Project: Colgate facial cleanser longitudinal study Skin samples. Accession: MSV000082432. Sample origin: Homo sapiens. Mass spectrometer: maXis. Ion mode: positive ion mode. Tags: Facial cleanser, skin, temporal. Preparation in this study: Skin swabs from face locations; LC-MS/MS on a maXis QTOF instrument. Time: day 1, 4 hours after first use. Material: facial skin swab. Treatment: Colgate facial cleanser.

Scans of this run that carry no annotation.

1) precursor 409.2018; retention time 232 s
409.2009: 999
391.1895: 489
345.1398: 292
407.2032: 223
153.0905: 150
139.0392: 118
253.1083: 118
392.1978: 118
121.1042: 114
407.2438: 111
207.1417: 110
347.2638: 104
184.0352: 99
196.1270: 96
327.1422: 96
291.1445: 95
332.2287: 95
291.2023: 93
191.1063: 91
95.0507: 89
125.0938: 87
355.2071: 85

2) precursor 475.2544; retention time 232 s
473.2445: 999
457.2413: 837
233.1518: 631
459.3067: 612
459.2099: 587
339.1972: 581
251.1235: 562
227.0756: 550
141.0668: 512
288.1524: 500
373.2366: 474
345.1431: 468
133.1008: 449
331.1227: 449
239.1614: 443
377.2030: 437
389.2025: 431
441.2431: 418
99.0456: 412
95.0824: 406
181.0510: 406
195.1022: 406

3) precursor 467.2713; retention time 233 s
467.2718: 999
465.2471: 254
251.1240: 153
449.2733: 84
139.0498: 77
211.1313: 69
307.1418: 56
227.1337: 50
252.1609: 48
93.0460: 47
251.1676: 42
291.1530: 41
359.2191: 40
273.1828: 39
201.1304: 38
448.2440: 38
265.1368: 38
151.1149: 37
143.1052: 36
176.0325: 36
275.1971: 36
309.1654: 36

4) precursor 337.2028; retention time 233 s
245.1550: 999
319.1945: 761
335.1813: 686
337.2015: 563
246.1628: 373
155.0851: 207
157.1253: 200
99.0433: 183
205.1223: 183
145.0882: 181
123.0778: 176
159.1186: 173
248.1248: 171
245.1957: 166
273.1800: 156
320.1944: 156
229.0362: 152
99.0818: 140
101.0483: 128
303.1216: 128
263.1597: 125
289.2085: 125

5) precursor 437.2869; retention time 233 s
437.2865: 999
435.2415: 177
435.2799: 110
421.2266: 42
177.1275: 40
234.0910: 40
164.0795: 38
241.1674: 38
433.0994: 38
103.0518: 36
297.1454: 36
164.0490: 35
210.0862: 35
189.1312: 34
216.0718: 34
251.0925: 33
183.1083: 33
233.0809: 33
114.0906: 32
338.1365: 32
390.2052: 31
209.1536: 30

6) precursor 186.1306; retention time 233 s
125.0963: 999
163.1157: 326
126.1002: 291
117.0739: 278
97.0984: 237
186.1345: 185
177.0869: 165
153.0939: 137
75.0233: 126
105.0000: 122
83.0838: 120
107.0823: 119
183.1294: 119
139.0703: 106
145.1055: 100
169.1209: 91
182.1324: 44

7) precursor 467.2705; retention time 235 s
467.2747: 999
465.2538: 181
251.1235: 150
139.0513: 103
121.0403: 86
301.1647: 64
293.1405: 63
267.1542: 59
449.2597: 55
253.1313: 44
137.0609: 43
311.1697: 41
139.1137: 40
133.0938: 38
99.0426: 36
233.0815: 36
209.1044: 36
305.1435: 36
245.1867: 35
349.1917: 35
184.0762: 34
261.1443: 34

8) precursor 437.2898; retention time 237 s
437.2870: 999
435.2325: 246
335.1846: 93
251.0892: 92
417.2625: 88
195.1055: 82
275.1793: 80
181.0523: 75
266.1386: 71
143.1069: 70
402.2251: 68
403.1413: 65
186.1019: 62
149.0636: 60
149.0828: 60
179.0637: 58
420.2020: 57
216.1376: 56
239.1146: 56
211.1319: 55
201.0490: 54
419.2693: 52

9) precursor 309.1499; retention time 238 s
275.2015: 999
309.1483: 844
292.1997: 351
293.2142: 351
195.1026: 254
249.0926: 228
111.0809: 199
179.1106: 199
238.1340: 199
251.1279: 191
210.1611: 189
291.1961: 184
273.1804: 178
201.1173: 176
235.1673: 173
222.0606: 170
285.0649: 160
223.1394: 155
251.1755: 152
163.1055: 150
238.1107: 150
121.0993: 147

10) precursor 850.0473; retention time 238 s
807.9971: 999
850.0497: 497
675.9874: 126
465.2420: 123
563.9661: 118
808.9965: 103
207.0675: 85
471.9571: 85
655.9794: 66
319.9292: 62
299.9313: 60
179.0713: 59
463.2350: 59
447.2397: 56
417.1597: 56
171.0822: 55
246.9206: 55
181.0504: 53
230.1276: 53
317.9390: 53
521.2745: 53
269.1189: 53

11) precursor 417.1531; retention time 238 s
167.0702: 999
191.0743: 608
181.0523: 591
399.1995: 354
263.0906: 319
168.0763: 316
100.1088: 309
229.1202: 306
217.0987: 299
363.2638: 295
219.1041: 285
127.1124: 278
399.2343: 271
321.1740: 247
127.0733: 240
209.1185: 223
248.1285: 223
219.0701: 220
388.2292: 220
108.0509: 216
189.0612: 213
250.1855: 213

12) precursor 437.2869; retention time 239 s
437.2887: 999
435.2689: 161
435.2414: 141
321.1713: 34
207.0694: 30
125.0968: 28
149.0598: 28
300.1292: 27
179.0684: 27
221.0851: 27
259.0984: 27
263.1257: 26
153.0934: 26
182.1253: 25
222.8817: 25
107.0810: 24
165.1293: 24
193.0902: 24
121.0711: 24
235.1058: 23
293.2221: 23
391.1981: 23

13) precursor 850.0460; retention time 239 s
808.0053: 999
850.0472: 585
809.0114: 172
675.9830: 130
417.1630: 110
209.0909: 78
449.2486: 76
655.9750: 74
359.9625: 67
175.9876: 65
373.1261: 65
810.0104: 65
235.0969: 63
173.9954: 62
232.9314: 57
431.9449: 57
618.2509: 57
415.1193: 56
117.0675: 55
244.9221: 53
187.0784: 53
168.0773: 52

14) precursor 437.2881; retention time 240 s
437.2883: 999
435.2750: 900
193.1261: 91
435.2104: 91
84.0514: 83
191.1086: 81
97.0658: 79
233.0850: 72
133.0679: 70
345.1027: 70
184.1054: 66
171.1347: 65
296.1924: 65
196.1010: 64
297.2166: 63
123.0868: 60
285.1153: 60
417.2254: 59
419.2719: 59
224.1318: 58
121.1066: 56
194.0766: 55

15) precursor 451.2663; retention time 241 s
451.2643: 999
449.2501: 254
449.2866: 184
335.1747: 102
449.2067: 94
309.1653: 93
393.2308: 87
338.1910: 84
336.2000: 80
287.0839: 76
295.1837: 66
137.0604: 65
245.0658: 64
215.1294: 59
97.0640: 57
156.1127: 56
229.1387: 55
109.0664: 53
253.1353: 53
281.1900: 50
219.1024: 50
271.1391: 50

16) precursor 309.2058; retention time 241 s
309.2086: 999
273.1678: 489
293.2093: 272
177.1250: 265
289.1951: 249
293.1732: 224
291.1807: 197
281.1669: 195
169.1279: 190
101.0590: 184
139.0737: 170
191.1499: 170
271.0742: 165
227.1245: 161
239.1650: 147
274.1796: 147
99.0433: 145
227.1656: 145
132.0901: 134
189.0975: 134
276.1872: 134
123.0787: 129

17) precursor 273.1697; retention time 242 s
170.0778: 999
237.1509: 755
221.0966: 720
146.0381: 686
159.0734: 686
213.0875: 662
251.0748: 662
208.1427: 628
179.0980: 592
171.0972: 569
177.1302: 569
107.0686: 558
199.1310: 511
203.0638: 500
257.2456: 488
271.2585: 476
255.1783: 442
191.1054: 407
227.1328: 395
231.0568: 302

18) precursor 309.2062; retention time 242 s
273.1846: 999
307.1804: 973
291.1958: 670
138.0678: 572
135.1161: 565
143.1152: 559
134.0927: 552
266.9969: 539
292.2019: 526
293.1933: 513
193.1190: 493
183.1028: 480
95.0867: 454
107.0844: 454
186.1000: 440
217.1564: 440
275.2054: 434
121.1060: 421
178.1270: 421
198.1844: 421
269.2393: 401
209.1135: 395

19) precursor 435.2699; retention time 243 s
435.2697: 999
401.2164: 220
213.1112: 108
231.1240: 105
433.2621: 93
383.2075: 90
417.2572: 74
419.2951: 65
182.0889: 64
416.2472: 62
227.1271: 61
209.0773: 61
245.1327: 55
249.1544: 55
342.2526: 55
277.1383: 48
251.1269: 42
399.2373: 42
146.1086: 41
173.0686: 41
350.1789: 38
246.1414: 37

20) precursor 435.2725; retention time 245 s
435.2721: 999
401.2154: 170
245.1342: 144
231.1268: 123
209.0814: 108
433.2517: 95
433.2144: 84
417.2214: 66
226.0871: 63
383.2157: 59
109.0669: 57
419.2221: 49
97.0671: 48
417.2570: 48
145.1005: 46
227.1318: 46
241.0822: 43
415.2403: 37
232.1342: 36
243.1448: 36
366.1662: 36
333.1767: 34

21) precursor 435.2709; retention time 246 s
435.2699: 999
433.2583: 94
251.1237: 67
184.0742: 51
417.2325: 50
319.1523: 46
173.0776: 43
335.1786: 41
277.1807: 41
155.0700: 38
415.2215: 35
95.0522: 35
265.0323: 34
383.2419: 34
189.1070: 34
200.9900: 33
127.0731: 32
155.1176: 32
249.1472: 32
330.2568: 32
215.1223: 31
125.0579: 30

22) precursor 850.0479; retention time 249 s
808.0079: 999
850.0416: 371
808.9907: 173
207.0654: 138
167.0737: 135
278.1937: 98
519.2786: 76
248.9275: 72
563.9730: 69
179.1055: 69
313.2057: 63
543.9615: 63
406.1993: 62
471.9691: 60
247.1356: 60
279.1156: 59
369.2160: 58
522.2341: 58
478.2793: 55
267.1717: 55
85.0322: 53
235.1522: 53

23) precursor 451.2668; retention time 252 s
451.2645: 999
449.2548: 630
251.1240: 179
335.1812: 176
309.1748: 168
235.1021: 130
293.2144: 120
305.1842: 107
414.2243: 104
263.1270: 102
386.2487: 92
434.2695: 91
121.1050: 89
270.1811: 89
237.1124: 88
233.0739: 86
291.1508: 86
261.1504: 83
285.1205: 82
351.2089: 80
173.1276: 79
306.1753: 79

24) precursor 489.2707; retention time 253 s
265.1427: 999
471.2529: 980
245.1388: 881
453.2492: 561
435.2520: 518
333.1699: 500
166.0906: 476
283.1511: 471
160.1200: 462
167.1036: 438
301.1647: 424
487.2499: 401
251.1212: 386
207.1368: 358
109.0640: 354
353.2419: 349
259.1185: 344
191.1095: 339
255.1657: 330
329.1552: 330
345.2097: 325
151.1160: 316

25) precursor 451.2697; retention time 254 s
449.2539: 999
451.2657: 958
189.1214: 274
377.1677: 241
259.1489: 219
251.1265: 217
415.2589: 214
297.1091: 190
262.1113: 188
449.2071: 183
431.1735: 173
291.1828: 171
233.1120: 166
414.2138: 166
267.1290: 164
434.2523: 161
169.0460: 154
295.2284: 154
208.1084: 152
193.1593: 149
196.0985: 149
321.1023: 147

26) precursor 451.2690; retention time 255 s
451.2688: 999
449.2519: 838
257.1928: 301
223.1268: 236
109.1062: 201
137.0219: 201
449.2162: 190
203.1082: 186
334.2118: 182
271.1628: 163
271.1036: 159
101.0559: 157
197.0912: 155
97.0645: 150
188.1098: 148
209.1486: 144
247.0951: 144
297.1519: 144
291.1380: 142
341.1792: 142
132.0958: 140
307.2079: 140

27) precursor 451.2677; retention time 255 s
451.2615: 999
449.2523: 532
183.1044: 175
185.0989: 137
449.2126: 130
309.1700: 118
392.2202: 110
415.2309: 93
227.1282: 91
433.2508: 86
296.2212: 84
175.1561: 83
395.2288: 82
434.1755: 80
276.1597: 78
393.2328: 77
243.1745: 76
101.0588: 73
237.1008: 72
431.2718: 72
334.2055: 70
351.1772: 67

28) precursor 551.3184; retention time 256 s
551.3144: 999
549.2972: 661
151.0753: 262
535.2935: 230
489.2859: 207
149.0935: 203
183.1023: 194
522.1916: 190
151.1115: 179
162.0716: 175
295.1605: 171
251.1220: 169
267.1612: 169
95.0866: 165
335.1761: 163
365.1912: 158
399.0764: 156
194.0891: 154
177.0107: 152
475.2983: 152
349.1985: 150
283.1638: 148

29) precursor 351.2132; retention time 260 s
351.2096: 999
349.2017: 325
227.0337: 184
117.0924: 156
216.1315: 156
163.1497: 151
293.1800: 151
247.1278: 148
335.2432: 148
136.0759: 146
332.1868: 143
170.0923: 136
231.1040: 131
141.0847: 128
259.1804: 126
107.0789: 121
166.1642: 111
259.2100: 101
335.2695: 98
176.1166: 93
337.2062: 93
165.1187: 91

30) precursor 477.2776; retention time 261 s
477.2748: 999
459.2629: 535
475.2599: 486
235.1002: 354
125.0949: 279
309.1592: 245
261.1094: 217
401.2442: 211
299.1970: 201
475.3369: 183
427.2002: 181
293.1795: 171
237.1749: 167
265.1383: 151
235.0730: 147
297.1787: 147
216.1429: 143
189.1024: 139
227.1257: 139
307.1595: 139
245.1438: 135
137.0659: 129

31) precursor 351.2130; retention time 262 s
351.2121: 999
349.2006: 739
333.2066: 277
256.1419: 218
189.1193: 206
165.0879: 183
258.1237: 178
313.2350: 157
267.1695: 152
255.1675: 138
317.1782: 138
153.1256: 136
175.1425: 136
207.1400: 131
265.1537: 131
213.1062: 129
163.1143: 127
237.1552: 127
139.0787: 122
297.1841: 122
165.0745: 120
247.0781: 113

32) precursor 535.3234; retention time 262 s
535.3263: 999
533.2846: 349
292.1580: 140
165.0893: 128
265.1515: 111
245.0626: 105
223.0982: 100
299.1626: 100
417.2351: 100
418.2341: 99
519.3235: 96
233.0792: 95
272.1616: 91
423.2978: 90
518.2755: 90
263.0836: 88
298.1841: 85
383.1158: 85
498.2986: 84
265.0907: 83
307.1612: 83
337.0902: 83

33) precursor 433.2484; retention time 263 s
433.2513: 999
415.2347: 589
227.1221: 339
431.2568: 280
113.0946: 244
431.2094: 244
151.1165: 224
167.0682: 220
135.0766: 174
398.2281: 165
209.0768: 163
229.1430: 161
189.1097: 151
399.2068: 151
121.0286: 147
171.0354: 147
196.0785: 145
285.1236: 143
165.1313: 141
311.1738: 141
291.1898: 135
153.0891: 131

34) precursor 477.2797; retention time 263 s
477.2791: 999
475.2695: 883
189.1253: 289
461.2568: 258
308.2500: 250
459.3129: 245
193.0879: 236
195.1344: 224
457.2648: 221
337.1835: 209
442.4417: 207
247.1651: 200
177.1181: 195
475.2189: 195
273.1795: 188
175.1516: 180
441.2320: 180
120.0813: 178
141.1754: 178
289.1682: 176
423.2878: 176
251.1300: 173

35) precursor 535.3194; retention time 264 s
535.3260: 999
533.3019: 270
517.3179: 179
137.0621: 133
177.1209: 124
197.1478: 118
251.1265: 114
377.2317: 92
275.1643: 90
177.0924: 88
333.1170: 88
207.0968: 86
227.1377: 83
533.2250: 83
177.0539: 82
519.3352: 80
369.1801: 79
501.2643: 79
391.1933: 78
437.2563: 78
309.1894: 77
311.1474: 77

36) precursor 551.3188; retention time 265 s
551.3115: 999
549.3039: 744
184.0714: 321
549.3577: 260
335.1840: 256
548.3143: 242
359.1416: 240
309.1594: 211
549.3904: 207
351.1777: 184
291.1215: 170
127.0375: 155
111.0827: 149
185.1283: 137
493.2694: 132
491.2772: 128
372.2438: 126
538.5107: 125
187.0457: 119
387.1462: 119
325.1668: 118
393.1776: 118

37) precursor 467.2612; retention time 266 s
467.2600: 999
465.2627: 511
183.1111: 279
229.1237: 249
280.1542: 239
99.0471: 234
191.1434: 232
92.0559: 217
435.2780: 212
349.1954: 200
304.1669: 197
212.1385: 192
100.0470: 187
251.1447: 185
211.0944: 178
318.1477: 175
350.2180: 175
367.1552: 175
307.1579: 173
147.1196: 170
257.0982: 170
293.1306: 168

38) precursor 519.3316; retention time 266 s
519.3252: 999
517.3080: 460
163.0781: 238
517.2313: 157
287.0712: 144
501.3277: 135
123.0764: 120
179.1102: 120
387.2605: 120
142.0934: 116
251.0696: 115
276.1456: 111
463.2439: 111
433.9443: 109
211.1438: 106
141.1242: 102
233.1145: 101
431.1205: 101
177.0872: 100
226.1482: 100
247.1677: 98
363.2171: 95

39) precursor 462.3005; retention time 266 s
460.2780: 999
139.0713: 743
105.0311: 695
321.2468: 689
425.2723: 594
460.3227: 560
419.2780: 554
427.2407: 547
148.0651: 506
241.1416: 506
415.1519: 493
273.1485: 459
312.2282: 452
113.0568: 445
447.2563: 445
311.1887: 439
323.1549: 439
273.1220: 425
381.2183: 419
248.2339: 412
198.1213: 405
356.3359: 398

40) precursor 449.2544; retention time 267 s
449.2497: 999
447.2334: 408
291.2011: 164
85.0700: 138
167.0773: 119
124.1194: 112
299.1379: 112
238.0662: 109
275.2157: 109
132.0626: 108
433.2502: 108
183.0936: 105
127.0751: 102
127.1115: 102
243.1376: 100
193.1197: 96
433.2786: 96
99.0420: 95
221.1154: 95
309.1660: 95
179.1030: 92
351.2165: 89

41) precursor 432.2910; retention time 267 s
432.2971: 999
255.2354: 643
109.0664: 585
349.2064: 487
151.0743: 434
263.0896: 422
233.0793: 405
108.0896: 397
143.1044: 385
395.2884: 344
139.0518: 336
118.0785: 332
219.1543: 332
377.2556: 323
412.1485: 323
249.1107: 319
111.0855: 307
161.0621: 307
231.1063: 295
333.2005: 291
214.1419: 279
299.1646: 274

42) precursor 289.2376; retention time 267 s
271.1717: 999
272.1736: 231
253.1617: 110
255.1599: 92
189.1656: 72
121.0972: 53
95.0871: 50
273.1726: 37
181.1229: 33
107.0877: 31
135.1134: 30

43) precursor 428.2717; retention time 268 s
248.1662: 999
377.2648: 999
395.2695: 935
121.0927: 870
83.0477: 827
155.1080: 751
167.1063: 730
385.1590: 709
108.0917: 698
230.0874: 698
291.1179: 687
127.1107: 677
152.1175: 666
239.1211: 666
211.1185: 645
267.1939: 634
312.1869: 634
426.2233: 634
332.1302: 623
409.3175: 623
255.1622: 612
367.2162: 612

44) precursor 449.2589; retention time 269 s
449.2633: 999
139.0509: 273
447.2552: 215
273.1529: 153
250.1471: 140
279.1930: 118
161.0938: 114
179.0690: 109
306.2172: 109
351.2089: 109
307.2018: 108
249.1406: 105
370.2377: 102
299.1964: 99
446.3204: 97
189.1263: 96
146.0991: 90
173.1243: 87
341.1100: 87
368.2817: 87
375.2043: 87
229.1661: 86

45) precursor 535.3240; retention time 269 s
535.3185: 999
533.3125: 764
311.1711: 316
247.1692: 263
421.2601: 243
266.1584: 188
309.1243: 160
171.1111: 156
241.1551: 152
236.1588: 150
99.0455: 149
99.0793: 145
151.0728: 143
165.0884: 132
309.1787: 132
184.1056: 130
139.1099: 126
397.2143: 126
113.0973: 124
125.0929: 124
130.0885: 124
134.0643: 122

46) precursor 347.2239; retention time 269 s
273.1883: 999
311.2170: 878
109.1047: 764
275.2104: 726
195.1375: 674
347.2239: 666
191.1849: 628
99.0779: 613
127.0771: 545
173.1170: 545
163.1432: 522
211.1534: 522
232.1130: 492
236.0791: 492
214.1597: 477
311.1819: 477
213.1559: 454
271.1676: 454
123.0790: 424
216.0683: 424
97.0672: 416
247.2023: 394

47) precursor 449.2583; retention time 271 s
449.2619: 999
241.1477: 304
245.1387: 254
227.1295: 227
429.2499: 218
447.2300: 205
411.2419: 194
430.2535: 188
412.2496: 140
113.0982: 131
215.1404: 131
173.1011: 130
211.0971: 124
431.2688: 117
176.1093: 115
164.1026: 104
374.1730: 104
161.1006: 103
447.2686: 101
121.0949: 98
154.0930: 97
165.0999: 97

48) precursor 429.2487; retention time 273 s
395.2781: 999
359.2508: 191
189.1115: 157
109.0975: 135
123.0459: 134
427.2264: 132
138.1032: 127
396.2781: 126
218.1506: 118
167.1126: 115
125.0918: 113
393.2695: 113
409.2687: 113
279.2354: 108
243.2064: 107
323.1882: 107
394.2782: 105
141.0871: 103
213.1378: 103
326.0512: 103
97.0628: 102
277.2132: 102

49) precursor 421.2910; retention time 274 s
421.2914: 999
419.2806: 217
419.2435: 182
97.1030: 95
109.0643: 85
403.2769: 83
235.1329: 70
229.1239: 70
143.1124: 69
165.0936: 68
213.1344: 68
225.1741: 67
412.7004: 67
212.1681: 64
302.1385: 63
226.0641: 62
289.2108: 61
221.1502: 60
245.0947: 60
241.1191: 56
337.1427: 55
235.0951: 55

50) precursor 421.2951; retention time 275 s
421.2903: 999
240.2272: 453
403.2818: 334
419.2454: 251
419.2790: 219
109.0647: 149
162.1032: 135
189.1175: 131
155.1053: 120
385.3209: 120
128.0705: 112
165.0668: 111
149.0549: 108
226.0915: 105
99.0400: 102
119.0459: 102
303.2014: 102
241.2282: 100
139.1098: 99
223.1444: 94
235.1041: 91
147.0810: 89

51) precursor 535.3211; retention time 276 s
535.3208: 999
533.3002: 757
335.1795: 442
333.2013: 312
307.1546: 297
165.0968: 250
249.1448: 240
417.2269: 216
435.2290: 214
437.2522: 214
532.3712: 214
163.0751: 207
245.1346: 178
334.2017: 174
533.3760: 174
111.0837: 171
265.1287: 169
176.1093: 164
491.2924: 162
533.2387: 162
201.1592: 159
95.0484: 157

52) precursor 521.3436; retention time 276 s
521.3494: 999
519.3351: 481
519.3002: 182
123.0415: 108
228.1424: 98
141.0879: 94
503.3279: 92
99.0443: 86
435.2825: 84
505.3082: 80
267.1647: 74
207.0968: 70
305.1411: 69
311.0803: 69
446.2608: 68
333.1771: 66
275.1670: 65
518.3017: 64
328.2239: 63
248.0734: 62
289.1399: 62
437.3126: 62

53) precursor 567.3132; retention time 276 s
567.3159: 999
251.1215: 799
565.3356: 658
565.3766: 551
549.3513: 295
195.1015: 269
221.1327: 256
333.2551: 238
177.0928: 235
153.0743: 212
222.1222: 207
133.0881: 186
513.3135: 181
159.1185: 173
365.1284: 168
261.1058: 166
283.1606: 166
565.2592: 166
253.1895: 163
278.2220: 160
383.2365: 160
232.1743: 150

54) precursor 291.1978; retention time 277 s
273.1888: 999
291.1953: 597
274.1968: 172
156.1011: 143
135.0831: 127
193.1251: 123
279.1412: 123
271.7326: 114
151.0975: 112
289.1878: 112
167.0748: 108
246.1913: 94
257.1840: 94
273.9673: 94
175.1172: 92
289.1518: 78
289.2495: 78
213.1312: 76

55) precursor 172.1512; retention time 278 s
128.1064: 999
142.1218: 377
156.1407: 292
129.1117: 276
114.0910: 210
172.1526: 180
170.1515: 156
140.1036: 132
131.0876: 110
168.1430: 91
115.0956: 89
161.1278: 71
144.1060: 57
142.1585: 39

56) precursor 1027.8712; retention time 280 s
240.2324: 999
343.2959: 643
685.5837: 635
686.5870: 287
241.2362: 156
344.2992: 150
687.5935: 49

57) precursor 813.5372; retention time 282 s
240.2323: 999
343.2962: 507
241.2347: 179
344.2968: 127
425.1596: 32
656.4597: 32
209.1535: 32
302.2702: 30

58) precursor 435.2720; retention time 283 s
435.2759: 999
433.2578: 373
335.1819: 82
417.2740: 74
207.1322: 66
136.1243: 58
259.1538: 58
267.1569: 57
305.1635: 57
95.0505: 54
211.1347: 54
211.1111: 53
220.1087: 51
325.2124: 51
361.2121: 50
375.2186: 50
372.2667: 46
179.1077: 45
227.1295: 45
337.2010: 41
399.2494: 40
351.1093: 40

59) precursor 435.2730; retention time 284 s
435.2679: 999
433.2134: 279
433.2560: 279
183.1043: 213
412.1500: 144
411.1520: 142
245.0754: 133
93.0695: 131
199.1415: 122
216.1116: 122
178.0554: 118
307.2013: 118
359.1853: 117
241.1435: 115
335.1873: 115
267.1248: 113
233.1177: 111
129.0569: 109
137.0927: 109
387.2820: 109
139.0509: 107
131.0494: 105

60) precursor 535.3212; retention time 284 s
533.3052: 999
184.0760: 544
185.0745: 463
419.2295: 463
159.1190: 450
335.1755: 403
247.1731: 399
377.2076: 373
228.1713: 352
123.0854: 343
515.3022: 343
456.3508: 330
325.2260: 326
237.1291: 317
231.1382: 309
518.3162: 309
247.1223: 296
417.2600: 296
265.1801: 287
273.1820: 283
225.1328: 279
252.1669: 279
